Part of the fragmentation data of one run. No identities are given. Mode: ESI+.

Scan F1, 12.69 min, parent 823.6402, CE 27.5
86.0967	11
91.9507	25
146.9826	18
162.9566	3
184.0740	100
185.0773	16
618.5536	4
640.5412	13
666.4228	4

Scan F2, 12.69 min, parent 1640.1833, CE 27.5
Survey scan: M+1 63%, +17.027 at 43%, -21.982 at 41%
118.5554	16
139.2963	18
146.9817	100
184.0740	54
266.2722	25
292.0029	26
391.6206	31
449.8747	28
601.5183	43
627.5360	90
751.5243	56
810.5993	58
1468.3425	39

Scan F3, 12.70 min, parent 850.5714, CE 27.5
86.0967	8
91.9493	6
162.9562	8
184.0740	100
185.0769	4

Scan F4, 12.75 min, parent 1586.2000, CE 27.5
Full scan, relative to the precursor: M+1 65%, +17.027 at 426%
146.9822	79
184.0738	100
198.0892	11
579.5330	9
601.5234	13
602.5246	9
605.5540	30
606.5527	8
627.5329	69
628.5352	39
725.5155	11
751.5303	33
752.5335	17
784.5912	11
810.5966	44
811.6042	20
914.2520	5
1502.4426	5

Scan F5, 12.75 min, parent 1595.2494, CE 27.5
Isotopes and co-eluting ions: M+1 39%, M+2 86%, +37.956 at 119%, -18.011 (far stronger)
116.1224	9
117.9758	10
146.9818	44
171.0893	13
181.1132	13
184.0737	61
198.0888	13
504.3430	18
608.2553	16
624.5734	100
627.5349	38
726.3089	21
748.5682	82
1105.1140	20

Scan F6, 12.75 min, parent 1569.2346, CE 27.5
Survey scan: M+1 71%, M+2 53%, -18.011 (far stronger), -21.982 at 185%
146.3191	7
146.9819	25
167.6781	8
184.0736	100
186.5091	8
198.0902	9
209.8279	9
223.3139	9
373.8989	10
414.5790	10
438.9384	10
598.5547	56
627.5358	36
650.7144	11
722.5495	39
751.5344	11
760.5676	12
961.3834	10

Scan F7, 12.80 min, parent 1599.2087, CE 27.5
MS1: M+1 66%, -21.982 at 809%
146.9822	83
184.0738	35
198.0895	10
467.2537	6
605.5523	35
606.5549	17
627.5341	100
628.5372	50
751.5269	57
752.5302	31
810.6011	55
811.6037	38

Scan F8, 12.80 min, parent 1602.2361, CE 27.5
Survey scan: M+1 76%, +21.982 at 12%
184.0739	100

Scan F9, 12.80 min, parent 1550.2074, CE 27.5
184.0739	100

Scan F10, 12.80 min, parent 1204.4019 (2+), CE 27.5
198.0899	5
467.2542	4
605.5517	31
606.5547	9
627.5341	100
628.5380	27
751.5279	71
752.5313	23
810.6010	93
811.6040	33

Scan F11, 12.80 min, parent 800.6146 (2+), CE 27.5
184.0740	100

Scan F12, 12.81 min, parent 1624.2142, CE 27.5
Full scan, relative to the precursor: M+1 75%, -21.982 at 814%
146.9821	82
184.0741	100
198.0901	14
467.8234	15
494.7314	13
605.5515	24
627.5322	73
628.5377	18
652.5350	18
653.5493	67
692.9391	13
751.5296	43
777.5511	25
806.2927	17
810.6035	34
836.6223	35
1045.1533	15
1197.4857	16

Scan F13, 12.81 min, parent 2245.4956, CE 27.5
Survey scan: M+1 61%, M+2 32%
184.0739	100
788.6262	4

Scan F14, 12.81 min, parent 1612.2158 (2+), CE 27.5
605.5557	20
606.5538	11
627.5341	78
628.5375	26
653.5492	14
751.5299	51
752.5280	24
767.3526	10
777.5463	11
810.5956	100
811.6035	45
812.6132	13
836.6144	16
1684.7073	10
1700.0485	11
2277.1055	10
3183.2495	12
3190.7964	13

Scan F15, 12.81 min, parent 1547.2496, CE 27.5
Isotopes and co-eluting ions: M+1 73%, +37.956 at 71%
184.0738	100

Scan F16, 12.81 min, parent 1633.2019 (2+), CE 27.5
587.4858	8
605.5530	32
627.5355	59
628.5353	39
751.5258	58
752.5336	20
810.6033	100
811.5987	42
953.5157	9
1206.1686	10
1516.3203	12

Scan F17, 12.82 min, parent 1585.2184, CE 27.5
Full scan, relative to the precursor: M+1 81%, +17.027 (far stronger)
146.9817	13
168.4762	3
181.4614	4
184.0737	100
226.0703	3
484.5486	5
552.1319	4
568.0048	4
627.5356	14
668.3414	5
751.5261	7
810.6041	6
952.3737	5
1197.5931	5

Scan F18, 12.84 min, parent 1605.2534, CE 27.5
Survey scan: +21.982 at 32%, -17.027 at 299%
184.0739	100
185.0776	15
186.0778	5
198.0891	5
504.3478	3
506.3622	3

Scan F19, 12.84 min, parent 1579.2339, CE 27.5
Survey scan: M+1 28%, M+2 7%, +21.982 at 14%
184.0739	100
185.0774	17
186.0784	4

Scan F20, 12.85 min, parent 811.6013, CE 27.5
86.0966	8
146.9822	12
184.0740	100
628.5378	4

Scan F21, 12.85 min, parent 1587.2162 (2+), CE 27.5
504.3451	17
506.3612	8
605.5515	19
606.5561	9
627.5342	65
628.5375	29
751.5267	69
752.5302	25
788.6193	40
789.6218	20
802.6389	7
810.6006	100
811.6032	49
812.6051	7
1193.9127	6
1576.2246	5
1577.2329	6
1599.2147	6

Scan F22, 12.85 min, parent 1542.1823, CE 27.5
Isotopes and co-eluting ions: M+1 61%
125.0003	4
184.0739	100
788.6219	4

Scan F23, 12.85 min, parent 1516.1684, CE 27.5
125.0005	4
184.0739	100
185.0781	7

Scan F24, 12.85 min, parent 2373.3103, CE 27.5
184.0739	100
185.0775	4
198.0900	8
259.9937	5
289.6649	5
353.5079	4
429.5105	5
605.5520	10
627.5320	43
628.5431	8
659.9030	6
731.3345	5
751.5264	25
788.6078	10
810.6043	31
811.6031	16
999.7952	5
1367.8680	6

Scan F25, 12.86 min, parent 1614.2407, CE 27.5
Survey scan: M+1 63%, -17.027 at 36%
162.9568	3
184.0739	100
410.8400	3
652.2407	3
760.4322	3
767.5056	8
1010.8555	3
1073.9075	3

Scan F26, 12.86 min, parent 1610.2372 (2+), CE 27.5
280.9249	6
605.5534	24
627.5356	50
628.5395	12
650.5878	43
751.5269	65
752.5279	15
774.5771	35
810.5989	100
811.6081	20
833.6564	26
1597.2422	10
1709.0741	10

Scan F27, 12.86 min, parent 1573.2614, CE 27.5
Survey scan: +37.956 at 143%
146.9819	9
184.0739	100
341.1034	4
457.0835	3
601.5266	4
627.5377	6
628.5383	5
727.1404	5
1360.0695	4

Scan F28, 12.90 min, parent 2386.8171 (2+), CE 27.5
605.5525	11
606.5563	3
627.5339	46
628.5374	11
751.5269	49
752.5302	12
802.6340	4
810.6006	100
811.6033	26
1598.2147	11
1599.2167	7

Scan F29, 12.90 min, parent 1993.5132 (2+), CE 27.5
605.5521	16
606.5555	7
627.5343	58
628.5371	23
629.5419	3
751.5270	56
752.5298	23
753.5309	4
802.6349	3
810.6008	100
811.6037	45
812.6058	7
1598.2173	6
1599.2186	6

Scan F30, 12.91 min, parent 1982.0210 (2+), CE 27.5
504.3464	4
605.5516	14
606.5591	4
627.5337	47
628.5368	16
751.5269	55
752.5297	15
788.6188	46
789.6216	15
802.6338	6
810.6003	100
811.6024	35
812.6075	5
1576.2379	9
1577.2428	6
1598.2139	9
1599.2107	8

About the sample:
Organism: Mus musculus
Acquired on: Thermo Q Exactive Orbitrap
Medium: linoleic acid-enriched diet
Material: blood plasma
Treatment: dimethyl fumarate
Sample: sample source: Plasma; chromatography: Reversed phase; Thermo Acclaim C30 (150 x 2.1mm,3um); diet: LA
Study: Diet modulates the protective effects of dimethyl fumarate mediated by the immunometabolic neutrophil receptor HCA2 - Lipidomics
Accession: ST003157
